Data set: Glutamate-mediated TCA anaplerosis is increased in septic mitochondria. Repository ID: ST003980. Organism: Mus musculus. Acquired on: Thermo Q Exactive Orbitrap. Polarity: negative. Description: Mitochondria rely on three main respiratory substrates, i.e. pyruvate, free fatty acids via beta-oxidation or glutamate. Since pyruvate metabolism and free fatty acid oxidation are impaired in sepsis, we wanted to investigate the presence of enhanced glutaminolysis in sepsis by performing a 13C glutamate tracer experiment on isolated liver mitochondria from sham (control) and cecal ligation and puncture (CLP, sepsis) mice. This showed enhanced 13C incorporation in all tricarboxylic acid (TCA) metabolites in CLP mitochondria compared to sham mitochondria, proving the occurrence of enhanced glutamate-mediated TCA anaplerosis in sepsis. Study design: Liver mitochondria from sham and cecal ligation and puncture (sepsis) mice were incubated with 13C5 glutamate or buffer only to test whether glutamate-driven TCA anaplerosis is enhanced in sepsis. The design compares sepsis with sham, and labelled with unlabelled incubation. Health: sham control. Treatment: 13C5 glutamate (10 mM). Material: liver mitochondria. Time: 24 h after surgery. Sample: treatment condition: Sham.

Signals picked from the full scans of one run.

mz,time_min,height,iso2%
293.152,14.58,5.6e6,1
212.076,14.61,6.3e6,-
96.960,14.63,8.0e6,-
141.017,14.68,1.8e7,-
96.960,14.68,9.4e6,-
87.045,14.68,8.3e6,-
103.040,14.68,6.1e6,-
141.017,14.75,1.7e7,-
87.045,14.76,6.8e6,-
141.017,14.79,1.6e7,-
103.040,14.80,5.6e6,-
87.045,14.82,6.3e6,-
103.040,14.83,6.1e6,-
87.045,14.85,7.7e6,-
96.960,14.86,1.4e7,-
87.045,14.90,7.2e6,-
103.040,14.91,5.9e6,-
141.017,14.92,1.7e7,-
96.960,14.93,1.4e7,-
141.017,14.99,1.7e7,-
212.076,14.99,6.5e6,-
96.960,15.05,1.6e7,-
87.045,15.05,7.2e6,-
141.017,15.08,1.6e7,-
141.017,15.13,1.6e7,-
96.960,15.14,1.8e7,-
103.040,15.14,6.2e6,-
87.045,15.15,6.6e6,-
96.960,15.19,2.1e7,4
141.017,15.30,1.6e7,-
141.017,15.32,1.8e7,-
87.045,15.32,6.8e6,-
263.141,15.32,6.2e6,1
103.040,15.34,6.1e6,-
87.045,15.35,6.3e6,-
103.040,15.38,5.7e6,-
87.045,15.41,6.6e6,-
103.040,15.41,6.2e6,-
141.017,15.43,1.7e7,-
212.076,15.49,6.7e6,-
96.960,15.55,1.2e7,-
212.076,15.59,6.2e6,-
440.052,15.62,5.5e6,44
96.960,15.65,9.6e6,-
212.076,15.65,6.4e6,-
141.017,15.66,1.7e7,-
87.045,15.73,6.1e6,-
103.040,15.73,5.6e6,-
141.017,15.79,1.8e7,-
87.045,15.79,5.8e6,-
145.087,15.80,5.8e6,-
141.017,15.84,1.7e7,-
87.045,15.85,6.0e6,-
103.040,15.85,5.9e6,-
145.087,15.86,7.3e6,-
87.045,15.88,5.4e6,-
141.017,15.92,1.6e7,-
141.017,15.95,1.6e7,-
87.045,16.05,5.2e6,-
145.087,16.07,1.5e7,-
103.040,16.16,5.3e6,-
141.017,16.18,1.7e7,-
87.045,16.23,5.8e6,-
103.040,16.25,5.3e6,-
87.045,16.33,5.2e6,-
141.017,16.36,1.7e7,-
87.045,16.36,5.7e6,-
145.087,16.37,1.8e7,-
141.017,16.46,1.5e7,-
141.017,16.48,1.6e7,-
87.045,16.49,5.6e6,-
103.040,16.51,5.4e6,-
141.017,16.62,1.5e7,-
141.017,16.68,1.4e7,-
87.045,16.71,5.5e6,-
141.017,16.74,1.4e7,-
87.045,16.84,5.5e6,-
141.017,16.88,1.3e7,-
87.045,16.97,5.5e6,-
141.017,17.00,1.2e7,-
87.045,17.09,5.3e6,-
141.017,17.12,1.1e7,-
87.045,17.16,5.6e6,-
141.017,17.17,1.2e7,-
141.017,17.22,1.0e7,-
159.103,17.25,6.0e6,-
141.017,17.31,1.0e7,-
87.045,17.32,5.7e6,-
159.103,17.42,1.4e7,-
87.045,17.42,6.0e6,-
87.045,17.50,5.7e6,-
87.045,17.56,7.7e6,-
159.103,17.58,2.4e7,-
141.017,17.75,9.4e6,-
87.045,17.77,9.2e6,-
159.103,17.80,8.0e7,-
87.045,17.82,1.2e7,-
241.107,17.82,9.6e6,1
212.076,17.82,7.3e6,-
159.103,17.83,9.9e7,-
160.106,17.90,7.9e6,-
87.045,17.93,1.1e7,-
141.017,17.94,7.5e6,-
87.045,18.03,1.2e7,-
159.103,18.04,9.7e7,-
87.045,18.08,1.3e7,-
87.045,18.12,1.4e7,1
159.103,18.13,1.1e8,1
87.045,18.14,1.4e7,1
87.045,18.16,1.4e7,-
159.103,18.21,1.0e8,-
160.106,18.28,6.8e6,-
145.087,18.42,7.3e6,-
87.045,18.53,6.2e6,-
87.045,18.56,6.8e6,-
141.017,18.59,9.0e6,-
87.045,18.62,5.7e6,-
145.087,18.64,1.2e7,1
87.045,18.64,6.7e6,-
145.087,18.68,1.1e7,-
159.103,18.70,2.0e7,-
87.045,18.77,6.4e6,-
159.103,18.84,1.7e7,-
141.017,18.88,1.3e7,-
141.017,18.96,1.3e7,-
87.045,18.98,5.5e6,-
277.157,19.13,1.2e7,1
141.017,19.16,1.5e7,-
159.103,19.36,1.6e7,-
87.045,19.36,6.6e6,-
103.040,19.36,5.3e6,-
141.017,19.39,2.5e7,1
141.017,19.41,2.6e7,1
201.026,19.48,1.0e7,-
87.045,19.48,6.2e6,-
217.004,19.53,1.2e7,-
87.045,19.59,6.1e6,-
87.045,19.68,7.1e6,-
103.040,19.68,5.5e6,-
141.017,19.72,2.2e7,-
103.040,19.87,5.7e6,-
87.045,20.01,7.0e6,-
141.017,20.07,2.1e7,-
159.103,20.15,1.8e7,-
141.017,20.18,2.2e7,-
159.103,20.26,1.8e7,-
141.017,20.33,2.1e7,-
103.040,20.35,5.9e6,-
141.017,20.40,2.0e7,-
159.103,20.53,1.9e7,-
159.103,20.62,1.8e7,-
212.076,20.69,6.3e6,-
141.017,20.71,1.9e7,-
159.103,20.72,1.9e7,-
141.017,20.82,1.9e7,-
103.040,20.89,5.2e6,-
159.103,20.96,2.1e7,-
141.017,20.96,2.1e7,-
171.103,21.01,2.6e7,-
141.017,21.04,1.8e7,-
135.046,21.08,8.1e6,-
141.017,21.15,2.2e7,-
87.045,21.15,7.8e6,-
141.017,21.20,1.9e7,-
87.045,21.23,7.8e6,-
103.040,21.23,5.9e6,-
159.103,21.24,2.5e7,-
141.017,21.32,1.8e7,-
212.076,21.38,7.2e6,-
87.045,21.43,6.8e6,-
141.017,21.46,1.5e7,-
87.045,21.49,6.6e6,-
159.103,21.50,3.9e7,-
141.017,21.53,1.3e7,-
160.106,21.53,5.9e6,-
141.017,21.55,1.2e7,-
159.103,21.56,7.0e7,-
159.103,21.66,2.1e8,1
87.045,21.66,1.7e7,-
159.103,21.69,2.0e8,-
87.045,21.69,1.7e7,-
241.107,21.69,1.1e7,1
159.103,21.72,2.1e8,-
341.195,21.72,1.1e7,1
241.107,21.72,1.1e7,-
212.076,21.72,7.4e6,-
160.106,21.78,1.2e7,-
141.017,21.80,8.1e6,-
87.045,21.86,7.1e6,-
160.106,21.88,5.9e6,-
141.017,21.89,1.1e7,-
141.017,22.03,1.3e7,-
87.045,22.03,6.7e6,-
159.103,22.10,4.2e7,-
87.045,22.10,7.6e6,-
141.017,22.13,1.3e7,-
141.017,22.16,1.5e7,-
159.103,22.20,4.4e7,-
141.017,22.23,1.5e7,-
159.103,22.32,4.6e7,-
141.017,22.32,1.8e7,-
210.151,22.32,5.6e6,-
159.103,22.52,4.5e7,-
87.045,22.52,8.4e6,-
103.040,22.52,5.9e6,-
212.130,22.57,5.8e6,1
156.103,22.61,6.7e6,-
156.103,22.63,6.4e6,-
159.103,22.68,3.6e7,-
212.076,22.71,7.1e6,-
141.017,22.78,1.6e7,-
159.103,22.82,4.1e7,-
141.017,22.90,1.9e7,-
87.045,22.90,7.8e6,-
159.103,22.91,3.9e7,-
300.255,22.91,9.4e6,1
159.103,23.00,3.5e7,-
141.017,23.00,1.6e7,-
87.045,23.00,7.4e6,-
168.990,23.07,7.6e7,-
212.076,23.07,7.7e6,-
628.177,23.07,5.8e6,3
212.980,23.08,3.9e7,-
159.103,23.09,2.7e7,-
168.990,23.10,6.9e7,-
159.103,23.14,3.2e7,-
141.017,23.17,1.6e7,-
141.017,23.19,1.6e7,-
209.167,23.21,1.0e7,-
270.245,23.24,6.1e6,1
141.017,23.27,1.8e7,-
232.045,23.32,5.2e6,4
168.990,23.35,6.8e6,-
159.103,23.41,2.5e7,-
168.990,23.41,7.3e6,-
196.135,23.50,5.4e6,-
399.324,23.54,1.3e7,3
339.303,23.54,9.5e6,2
196.135,23.55,9.4e6,-
196.135,23.59,1.3e7,1
159.103,23.61,2.1e7,-
141.017,23.63,1.5e7,-
212.130,23.68,6.2e6,1
141.017,23.85,1.8e7,-
128.108,23.87,1.6e7,-
308.149,23.87,6.7e6,-
226.146,23.88,1.2e8,1
139.077,23.91,6.8e6,-
139.077,23.99,3.8e7,-
139.077,24.04,3.5e7,-
282.208,24.08,8.2e6,1
211.135,24.12,3.6e7,1
141.017,24.12,1.9e7,-
141.017,24.15,1.6e7,-
139.077,24.18,1.8e7,-
156.103,24.29,6.6e6,-
141.017,24.31,1.9e7,-
156.103,24.32,8.2e6,-
139.077,24.37,6.5e6,-
141.017,24.40,2.0e7,-
87.045,24.48,5.5e6,-
141.017,24.58,2.0e7,-
242.141,24.65,1.4e7,1
284.261,24.66,5.3e7,1
87.045,24.66,5.5e6,-
141.017,24.67,1.8e7,-
139.077,24.70,5.3e6,-
141.017,24.76,1.9e7,-
159.103,24.82,1.4e7,-
141.017,24.85,2.0e7,-
73.030,24.88,6.7e6,-
170.119,24.90,1.3e7,-
226.146,24.92,1.2e8,1
210.151,24.92,9.4e7,-
475.281,24.93,2.2e7,3
73.030,24.93,2.1e7,-
308.149,24.93,2.0e7,1
453.299,24.93,9.7e6,4
170.119,24.94,1.6e7,-
211.154,24.97,3.2e7,-
73.030,24.98,2.0e7,-
210.151,25.01,3.5e8,1
141.017,25.01,1.7e7,-
159.103,25.02,9.7e6,-
87.045,25.02,5.7e6,-
212.076,25.03,8.7e6,-
159.103,25.14,1.2e7,-
87.045,25.14,5.4e6,-
141.017,25.16,2.0e7,-
236.097,25.22,5.9e6,5
141.017,25.23,2.1e7,-
156.103,25.25,7.1e6,-
141.017,25.31,2.2e7,-
156.103,25.31,1.1e7,-
87.045,25.31,5.3e6,-
242.177,25.36,6.6e6,1
141.017,25.39,2.1e7,-
159.103,25.39,1.2e7,-
156.103,25.39,8.5e6,-
87.045,25.40,5.8e6,-
211.135,25.53,6.8e6,1
228.161,25.61,5.9e6,1
141.017,25.66,1.6e7,-
295.204,25.75,6.1e6,1
87.045,25.77,5.2e6,-
212.076,25.83,9.4e6,-
208.102,25.84,6.7e6,4
298.203,25.86,6.1e6,1
87.045,25.96,5.1e6,-
212.076,25.98,1.0e7,-
141.017,26.00,2.2e7,-
87.045,26.00,7.3e6,-
240.161,26.02,6.4e6,1
141.017,26.13,2.2e7,-
210.151,26.21,1.2e7,-
212.076,26.22,9.7e6,-
212.076,26.26,1.0e7,-
141.017,26.33,2.0e7,-
141.017,26.37,2.2e7,-
159.103,26.43,1.0e7,-
159.103,26.55,9.6e6,-
145.087,26.65,5.9e6,-
298.203,26.67,1.6e7,1
224.166,26.68,1.6e7,1
210.151,26.68,7.5e6,-
385.272,26.69,1.3e7,2
141.017,26.72,1.9e7,-
212.076,26.77,1.1e7,-
141.017,26.81,2.2e7,-
159.103,26.81,9.4e6,-
210.151,26.81,7.6e6,-
282.209,26.83,1.5e7,1
141.017,26.84,2.1e7,-
212.076,26.88,1.2e7,-
210.151,26.88,6.9e6,-
293.177,26.93,1.7e7,1
210.151,26.93,6.1e6,-
283.265,26.94,8.0e6,-
141.017,26.98,2.0e7,-
210.151,26.99,6.7e6,-
212.076,27.02,1.1e7,-
156.103,27.05,5.5e6,-
212.076,27.14,1.1e7,-
344.245,27.15,1.5e7,2
210.151,27.16,6.2e6,-
348.267,27.17,5.6e6,-
210.151,27.24,6.0e6,-
141.017,27.30,1.9e7,-
212.076,27.33,1.1e7,-
210.151,27.34,5.6e6,-
141.017,27.51,1.9e7,-
159.103,27.51,8.6e6,-
159.103,27.56,8.2e6,-
212.076,27.57,1.2e7,-
159.103,27.62,7.5e6,-
212.076,27.63,1.2e7,-
87.045,27.63,5.7e6,-
367.262,27.66,4.6e7,2
212.076,27.67,1.2e7,-
157.124,27.67,8.1e6,-
87.045,27.67,5.9e6,-
326.308,27.76,1.5e7,2
159.103,27.76,7.7e6,-
141.017,27.92,1.8e7,-
141.017,27.94,1.7e7,-
159.103,28.05,8.0e6,-
230.177,28.07,1.3e7,1
312.180,28.08,9.4e6,1
395.245,28.12,3.1e7,3
212.076,28.13,1.2e7,-
159.103,28.14,6.4e6,-
141.017,28.17,1.6e7,-
283.265,28.18,2.7e7,-
212.076,28.18,1.4e7,-
159.103,28.19,8.1e6,-
87.045,28.19,5.2e6,-
141.017,28.22,1.6e7,-
277.182,28.29,4.4e7,1
212.076,28.37,1.3e7,-
159.103,28.38,7.9e6,-
284.269,28.38,5.3e6,-
409.345,28.40,2.1e7,3
141.017,28.40,1.6e7,-
282.208,28.42,5.9e6,1
212.076,28.45,1.3e7,-
283.265,28.48,2.8e7,-
212.076,28.58,1.4e7,-
409.345,28.60,1.3e7,3
87.045,28.64,5.4e6,-
212.076,28.67,1.3e7,-
255.234,28.76,4.0e8,1
511.475,28.76,7.7e6,6
110.976,28.76,5.3e6,-
171.140,28.78,7.0e6,-
212.076,28.80,1.4e7,-
212.076,28.84,1.5e7,-
141.017,28.84,1.3e7,-
337.237,28.86,1.3e7,-
141.017,28.92,1.2e7,-
141.017,28.98,9.7e6,-
